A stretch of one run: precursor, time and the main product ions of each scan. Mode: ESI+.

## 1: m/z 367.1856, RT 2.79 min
175.1184:100 208.0929:93 148.1071:76 162.0864:61 237.1199:48 211.1403:27 134.0909:27 135.0624:16 225.1674:16 209.0961:14

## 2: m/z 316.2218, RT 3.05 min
171.1447:100 208.0932:80 236.0888:61 158.1125:48 217.1512:34 162.0866:27 152.0517:24 260.0895:21 165.0503:16 180.0974:14

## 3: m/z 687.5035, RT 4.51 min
213.1560:100 197.1243:56 185.1604:55 344.2532:25 225.1199:22 231.1671:20 118.0813:17 342.2013:14 342.2375:14 214.1592:13

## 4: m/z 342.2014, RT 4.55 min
197.1243:100 161.1024:56 129.0604:22 320.1953:22 162.1060:19 321.1988:18 183.1446:16 175.1182:14 185.1605:14 198.1274:13

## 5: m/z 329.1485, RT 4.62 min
136.0702:100 250.1046:31 158.0915:29 222.1088:27 160.0708:18 169.0924:14 211.1037:12 119.0441:12 120.0758:10 137.0736:10

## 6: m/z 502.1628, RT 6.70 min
178.0814:100 307.0697:43 500.2744:41 325.0803:39 194.1137:33 294.1472:29 482.2668:28 293.1841:24 337.1892:24 242.1147:20

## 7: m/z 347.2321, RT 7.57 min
200.1606:100 154.1540:44 201.1637:13 240.2296:7 232.1086:6 120.0755:4 155.1573:4 188.1394:3 216.0981:3 198.0881:3

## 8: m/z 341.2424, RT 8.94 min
283.2607:100 240.2293:64 181.1648:51 133.0958:49 236.0859:44 245.2228:40 195.1816:37 235.0842:31 161.1280:30 284.2646:30

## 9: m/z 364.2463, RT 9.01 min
318.2395:100 364.2456:81 320.2540:37 319.2434:18 194.1108:12 249.0643:10 196.9707:9 324.3264:8 321.2578:7 265.0594:7

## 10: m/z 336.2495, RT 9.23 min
220.1272:100 221.1303:11 265.0947:5 295.2730:5 222.0749:5 278.2456:3 206.1107:2 261.2176:2 240.2655:2 234.1441:2

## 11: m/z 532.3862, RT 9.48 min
277.2143:100 233.1867:60 165.0863:36 133.0805:22 403.2330:19 177.1076:19 278.2173:18 209.1133:17 234.1903:10 321.2417:9

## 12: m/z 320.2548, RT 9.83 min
318.2392:100 219.1702:96 317.1930:72 318.3149:41 255.2280:40 261.1268:32 320.2518:32 303.1380:30 318.1947:30 256.2330:28

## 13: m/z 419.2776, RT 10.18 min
419.2773:100 376.3177:4 283.2598:4 293.1346:4 270.2415:3 417.3011:2 149.0174:2 194.1106:2 333.1648:2 377.3202:2

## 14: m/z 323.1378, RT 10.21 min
249.0629:100 222.0748:91 221.0674:58 267.0741:20 250.0663:18 223.0787:14 167.0557:11 268.0774:3 185.0662:3 195.0511:3

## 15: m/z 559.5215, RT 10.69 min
263.2343:100 318.2389:70 245.2233:64 280.2617:58 282.2765:54 302.2448:29 163.1425:25 177.1073:24 194.1113:24 227.1253:23

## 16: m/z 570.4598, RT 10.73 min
133.0804:100 177.1076:93 371.2270:47 284.2925:45 291.2301:39 504.5154:26 266.2826:26 247.2028:21 221.1348:21 318.2401:14

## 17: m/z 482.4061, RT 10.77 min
480.5155:100 283.1732:53 133.0804:51 177.1075:43 239.1459:20 281.0485:12 195.1182:11 223.0600:9 284.1767:8 207.0281:5

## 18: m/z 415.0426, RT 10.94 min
172.1107:100 116.0476:35 239.9652:19 229.9696:13 415.0426:13 413.3240:13 173.1138:9 241.9630:8 231.9673:8 413.2874:7

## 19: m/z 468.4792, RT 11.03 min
226.2497:100 254.2816:85 269.2457:57 244.2608:40 468.4785:33 241.2134:32 272.2931:30 466.4994:15 227.2526:15 270.2479:12

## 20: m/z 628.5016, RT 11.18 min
318.2390:100 177.1079:67 133.0807:54 415.2538:31 221.1347:15 319.2427:15 334.2340:15 302.2444:14 336.2497:13 332.2199:11

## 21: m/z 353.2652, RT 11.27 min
194.1109:100 236.1222:48 350.2296:47 248.1231:39 310.1681:39 222.1069:38 234.1084:28 220.1267:26 262.1383:26 276.1550:23

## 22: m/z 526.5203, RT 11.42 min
526.5214:100 270.2772:81 283.2614:68 271.2801:16 284.2646:12 288.2876:4 133.0802:3 506.5314:3 357.1461:3 298.3080:3

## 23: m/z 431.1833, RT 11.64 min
429.3192:100 431.1839:38 243.0693:33 210.0888:17 311.2931:16 244.0754:10 367.2392:9 427.3025:8 346.1795:7 179.1237:6

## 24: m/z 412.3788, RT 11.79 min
156.1333:100 157.1365:10 172.1107:10 214.1763:8 270.2409:8 174.1442:6 116.0476:4 172.1652:3 184.0219:2 239.9651:2

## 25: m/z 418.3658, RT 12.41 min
418.3658:100 172.1105:27 415.3036:13 116.0478:8 184.1651:7 414.3270:5 415.3282:4 415.0428:4 239.9659:4 416.4245:3

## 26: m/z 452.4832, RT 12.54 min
452.4835:100 198.1813:7 256.2609:6 212.2333:6 450.4683:3 449.2009:2 257.2645:1 199.1846:1 216.1922:1 213.2369:1

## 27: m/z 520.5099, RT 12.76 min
517.3729:100 282.2772:99 347.1761:92 268.2975:42 518.3760:33 403.2399:22 348.1797:21 284.2926:20 283.2811:20 291.1123:18

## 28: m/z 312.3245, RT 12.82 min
312.3247:100 247.2024:12 268.2984:8 255.1543:8 255.2289:6 163.1068:5 135.1114:5 256.2592:5 149.1270:5 275.1966:4

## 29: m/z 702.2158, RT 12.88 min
355.0690:100 356.0696:32 223.0607:32 281.0497:28 341.0175:26 177.1077:22 122.0915:18 506.5309:18 299.0600:17 357.0672:17

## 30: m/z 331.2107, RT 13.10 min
331.2083:100 329.1924:13 329.2292:5 217.8819:4 240.2650:3 327.3806:2 229.1014:1 232.8562:1 222.8607:1 235.8923:1

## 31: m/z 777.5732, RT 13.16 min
777.5731:100 133.0803:3 506.5291:3 399.2115:3 467.1104:3 177.1073:3 649.4503:2 356.0705:2 650.4579:2 775.5219:2

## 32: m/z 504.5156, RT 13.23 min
268.2977:100 266.2821:30 269.3013:18 256.2610:9 504.5157:8 239.2339:8 267.2855:6 264.2664:2 501.3780:2 408.4206:2

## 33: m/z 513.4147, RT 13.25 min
513.4148:100 509.5466:5 341.3042:2 511.4005:2 510.5506:1 270.3044:1 510.4154:1 269.3012:1 511.4662:1 133.0806:1

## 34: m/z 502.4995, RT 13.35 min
268.2976:100 266.2821:24 269.3012:10 256.2610:9 239.2338:8 267.2856:4 264.2663:4 408.4204:2 422.4361:2 394.4046:2

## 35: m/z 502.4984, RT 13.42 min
268.2977:100 266.2821:31 269.3012:11 256.2610:10 239.2339:9 267.2856:6 264.2664:6 408.4204:2 394.4046:2 380.3885:2

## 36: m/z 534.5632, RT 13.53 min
531.3887:100 534.5627:76 296.3292:47 532.3923:36 297.3326:11 531.3539:6 268.2976:6 363.7892:4 239.2339:4 256.2612:3

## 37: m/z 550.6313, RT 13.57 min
550.6306:100 506.5312:19 547.3814:8 268.2971:7 507.5350:7 546.4083:4 548.3834:2 266.2814:2 269.3015:2 504.5144:2

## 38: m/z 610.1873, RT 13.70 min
355.0693:100 606.4299:37 221.0808:36 356.0700:35 318.2391:31 281.0490:25 266.9971:24 357.0677:18 285.0073:16 299.0597:14

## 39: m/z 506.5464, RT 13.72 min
268.2978:100 266.2822:34 269.3011:20 504.5157:10 256.2610:10 239.2339:9 267.2856:7 394.4044:2 408.4208:2 422.4360:2

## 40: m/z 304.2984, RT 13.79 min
212.2334:100 304.2982:19 213.2372:14 301.1608:9 288.0530:6 301.1254:4 278.0579:3 290.0514:3 260.0464:2 301.1981:2

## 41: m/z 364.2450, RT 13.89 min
320.2544:100 318.2390:55 116.0477:47 361.1464:39 364.2458:38 361.2185:23 324.3251:18 321.2594:18 316.2230:16 256.2609:16

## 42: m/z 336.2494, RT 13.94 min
240.2655:100 332.2112:96 333.2135:86 220.1271:86 336.2496:66 296.3294:56 332.3293:53 333.1872:48 241.2702:42 334.2337:42

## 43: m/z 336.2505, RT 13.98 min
240.2656:100 220.1272:95 332.2124:65 333.2133:58 241.2686:55 336.2493:52 333.1880:48 296.3293:46 332.3301:45 334.2342:42

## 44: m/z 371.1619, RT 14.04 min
368.4247:100 283.2611:81 369.4275:42 324.3251:26 371.1622:23 369.2971:22 232.0881:18 284.2646:13 368.3876:11 313.1957:8

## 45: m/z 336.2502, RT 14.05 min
240.2657:100 220.1270:72 210.2180:47 332.2112:45 333.2146:42 212.2337:40 241.2686:39 332.3309:34 215.0318:32 246.1959:31

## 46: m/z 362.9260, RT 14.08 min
226.9479:100 158.9590:54 359.2033:35 320.2553:30 116.0475:29 361.2190:21 265.0485:18 318.2390:18 361.1473:16 268.2977:14

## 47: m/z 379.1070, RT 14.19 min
137.1018:100 336.2496:35 332.2181:23 377.2141:21 377.1781:20 375.2335:16 138.1048:14 282.3133:12 318.2406:12 190.0820:11

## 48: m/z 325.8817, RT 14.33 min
149.9477:100 151.9444:41 246.8241:24 153.9434:18 244.8247:17 263.2340:17 267.8627:16 243.8813:15 277.2133:13 248.8217:13

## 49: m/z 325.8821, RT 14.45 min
149.9479:100 177.8653:51 178.8625:38 151.9445:38 153.9433:36 190.9754:30 172.8574:29 179.8632:28 141.9156:27 176.8639:25

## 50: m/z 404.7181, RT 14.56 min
213.8499:100 211.8519:66 317.1433:59 141.9160:45 189.8607:39 218.8045:39 209.8530:38 225.8749:35 301.1386:34 214.8102:34

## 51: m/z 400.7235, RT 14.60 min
208.8950:100 211.8523:86 206.8966:71 213.8507:56 209.8549:55 210.8925:52 319.1591:23 204.9009:19 337.1683:16 321.1583:14

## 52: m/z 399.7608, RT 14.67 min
208.8944:100 206.8962:76 209.8559:44 210.8922:42 319.1583:39 204.8997:36 211.8531:31 213.8503:28 207.8970:13 360.1866:12

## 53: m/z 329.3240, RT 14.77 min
149.9478:100 151.9447:71 148.9273:56 153.9434:44 158.9562:29 244.7933:28 150.9245:27 152.9464:18 246.8225:11 270.0212:10

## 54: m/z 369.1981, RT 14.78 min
195.9544:100 143.9142:63 265.8603:61 196.9621:60 244.7879:60 184.0128:54 253.9936:52 215.9727:51 176.9237:50 194.9316:49

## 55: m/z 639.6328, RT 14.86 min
311.3115:100 329.3208:89 605.4274:52 309.2943:45 347.8214:41 318.7892:39 119.0314:37 227.2133:31 255.8373:29 269.0099:28

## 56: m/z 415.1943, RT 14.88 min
413.2643:100 149.0178:47 229.9784:31 301.1408:26 329.7743:24 413.3239:23 211.1405:19 237.9999:19 216.9928:18 328.7831:17

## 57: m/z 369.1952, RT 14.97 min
253.9961:100 167.9566:76 256.2617:73 143.9446:70 210.0052:66 149.9350:65 143.9890:63 176.9254:62 165.9423:54 219.8508:54

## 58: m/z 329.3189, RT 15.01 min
149.9478:100 151.9451:74 158.9560:54 246.8219:53 174.9876:51 153.9436:44 148.9271:41 285.2754:39 244.7933:35 201.9532:31

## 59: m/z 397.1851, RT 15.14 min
319.1589:100 310.1573:79 195.1187:79 335.1912:49 393.2990:49 337.1727:45 356.0655:45 317.1457:44 355.1817:40 211.1415:37

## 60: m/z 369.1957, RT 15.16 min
264.0528:100 210.0043:92 253.9941:72 232.8777:62 201.8598:53 169.9980:48 202.9525:45 255.8282:44 255.8749:43 265.0491:43

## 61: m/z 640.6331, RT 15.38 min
640.6335:100 311.3095:25 605.4257:21 329.3212:18 371.3174:7 149.0381:6 507.3203:6 331.2991:5 607.4353:5 462.7685:5

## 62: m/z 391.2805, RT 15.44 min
149.0177:100 167.0286:41 150.0219:21 311.1647:13 309.0341:12 195.1176:12 313.1647:10 279.1559:10 344.1918:10 259.1864:9

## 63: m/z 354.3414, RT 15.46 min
329.3225:100 311.3113:89 352.3389:34 330.3246:26 312.3146:23 309.2957:8 313.3108:6 241.2321:6 227.2160:5 127.0880:5

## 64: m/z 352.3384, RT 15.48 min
224.8529:100 129.1026:83 137.1266:72 266.8488:68 158.9213:64 111.1114:62 337.1944:60 222.8529:59 247.8281:57 139.9173:56

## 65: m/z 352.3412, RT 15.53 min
222.8517:100 168.9521:61 127.0882:59 223.8520:58 211.0121:53 224.8493:52 157.1366:46 180.8601:40 267.0764:40 336.1913:38

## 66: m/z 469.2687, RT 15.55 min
141.9527:100 184.0134:88 211.1405:88 190.8691:86 155.9815:80 267.8684:66 256.2614:65 268.8581:64 244.9394:53 280.8338:51

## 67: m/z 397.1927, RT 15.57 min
319.1631:100 335.1892:73 268.1074:66 310.1579:63 317.1421:61 169.9980:60 337.1700:60 141.9528:54 226.0618:52 336.1753:48

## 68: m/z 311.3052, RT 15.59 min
209.8546:100 225.8512:77 272.8769:51 243.8611:50 254.8640:49 227.8477:48 271.8596:45 263.8679:43 253.8577:40 227.8642:39

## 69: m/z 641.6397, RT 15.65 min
639.6319:100 641.6337:17 329.3224:10 311.3118:9 405.3199:6 507.3185:5 508.3174:4 606.4297:4 330.3254:4 371.3126:4

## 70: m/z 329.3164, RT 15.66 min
158.9565:100 246.8226:80 149.9470:75 272.8778:64 243.8617:58 285.2773:52 244.7962:51 287.8880:50 262.8023:47 141.9537:46

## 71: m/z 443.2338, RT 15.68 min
402.2045:100 405.1764:78 406.7542:70 198.0291:60 415.2385:60 419.1848:60 263.8593:58 382.1656:56 385.1687:53 400.7155:53

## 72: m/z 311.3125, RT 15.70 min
256.2613:100 225.8499:58 272.8739:52 227.8483:49 209.8532:44 254.8654:40 185.8896:39 243.8638:35 271.8557:32 270.0198:31

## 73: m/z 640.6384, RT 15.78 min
640.6339:100 329.3229:20 606.4313:16 507.3181:11 605.4284:10 311.3126:9 330.3252:4 371.3127:4 372.3154:4 491.2282:4

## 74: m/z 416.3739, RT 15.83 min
149.0179:100 211.1404:73 200.8649:41 240.0383:35 335.1869:35 175.9675:34 213.0029:34 171.9771:33 186.0175:33 209.9474:33

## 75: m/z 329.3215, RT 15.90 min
200.8527:100 285.8503:72 207.8254:68 245.8864:60 227.8449:59 220.8381:59 190.8336:58 157.9608:53 212.9466:52 168.8612:51

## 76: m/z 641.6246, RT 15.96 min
639.6322:100 329.3232:13 311.3115:10 606.4340:8 607.4293:5 507.3168:5 605.4307:4 330.3247:3 149.0405:3 508.3206:3

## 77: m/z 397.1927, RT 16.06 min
256.2611:100 317.1462:100 211.1416:81 245.0471:80 171.9646:79 252.8353:72 264.0563:68 297.7731:68 184.0132:64 273.0962:63

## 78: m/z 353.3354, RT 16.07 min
311.3114:100 329.3226:94 312.3139:27 330.3249:25 309.2957:10 127.0884:8 241.2317:6 313.3104:6 245.2263:5 171.1517:5

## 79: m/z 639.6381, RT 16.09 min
639.6309:100 329.3231:9 311.3122:8 605.4302:7 330.3257:5 507.3184:4 371.3142:4 606.4289:3 211.1410:3 372.3121:3

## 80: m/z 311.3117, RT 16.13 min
256.2611:100 273.8550:91 279.2280:62 289.8695:58 254.8678:53 272.8765:53 254.2449:43 155.0419:42 271.8569:33 243.8622:31

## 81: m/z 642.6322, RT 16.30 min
639.6319:100 640.6342:50 642.6325:12 329.3222:10 371.3141:8 311.3104:6 330.3225:4 312.3141:3 387.3085:3 605.4327:3

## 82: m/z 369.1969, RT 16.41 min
227.1251:100 253.9960:52 228.1282:22 129.0493:19 212.0452:17 285.8194:16 365.1103:15 366.3710:15 147.0595:15 149.9349:14

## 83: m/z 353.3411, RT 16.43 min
240.2263:100 211.1398:75 212.9558:54 224.8309:49 176.9663:49 253.9988:47 280.1306:44 249.8319:43 169.9960:42 129.1032:39

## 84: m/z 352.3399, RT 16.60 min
329.3224:100 311.3113:90 352.3384:40 312.3143:26 330.3250:24 309.2962:7 241.2316:7 331.3217:6 259.2432:5 347.3331:5

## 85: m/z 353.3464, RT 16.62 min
227.1974:100 148.1074:97 141.1053:72 211.1402:66 267.8438:64 243.8588:59 179.9595:52 280.1292:51 302.1215:51 192.9254:50

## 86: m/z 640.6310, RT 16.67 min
640.6342:100 329.3249:25 311.3105:25 605.4307:15 606.4290:12 330.3244:11 507.3193:9 312.3133:8 371.3146:7 405.3221:6

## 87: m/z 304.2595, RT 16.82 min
172.8571:100 190.8675:46 168.0073:39 200.8634:31 173.0080:23 243.8409:22 227.1961:22 143.9274:21 284.2960:20 180.8642:19

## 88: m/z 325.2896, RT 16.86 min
325.2921:100 279.0921:76 285.2762:49 243.8028:37 174.9855:35 260.8078:31 244.8819:29 242.7975:29 209.1143:28 172.1284:26

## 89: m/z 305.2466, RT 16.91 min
172.8569:100 204.9327:51 190.8713:50 208.8790:43 200.8633:40 170.8652:39 303.2785:30 210.0750:28 209.8666:27 173.8274:27

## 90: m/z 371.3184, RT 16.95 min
227.1238:100 253.9965:49 215.9737:29 129.0497:29 191.9688:28 241.1802:22 165.0852:22 310.8295:20 369.3908:20 328.0715:19

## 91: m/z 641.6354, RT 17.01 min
329.3217:100 133.0440:95 311.3129:77 312.3180:42 309.2974:36 371.3150:34 330.3268:30 291.1221:29 227.2164:25 295.2796:23

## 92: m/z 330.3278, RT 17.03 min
254.8667:100 174.9864:60 270.2759:55 244.7933:54 228.0047:47 272.8748:47 232.7679:46 255.8667:46 219.9638:45 263.8212:44

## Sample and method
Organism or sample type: Aspergillus niger
Acquired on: impact II
Study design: Aspergillus niger ATCC 1015 was grown in three different media (YPD, AF6 and EG:JM) to compare its metabolite profiles.
Medium: YPD
Strain: ATCC 1015
Project: Aspergillus niger ATCC 1015 in different media
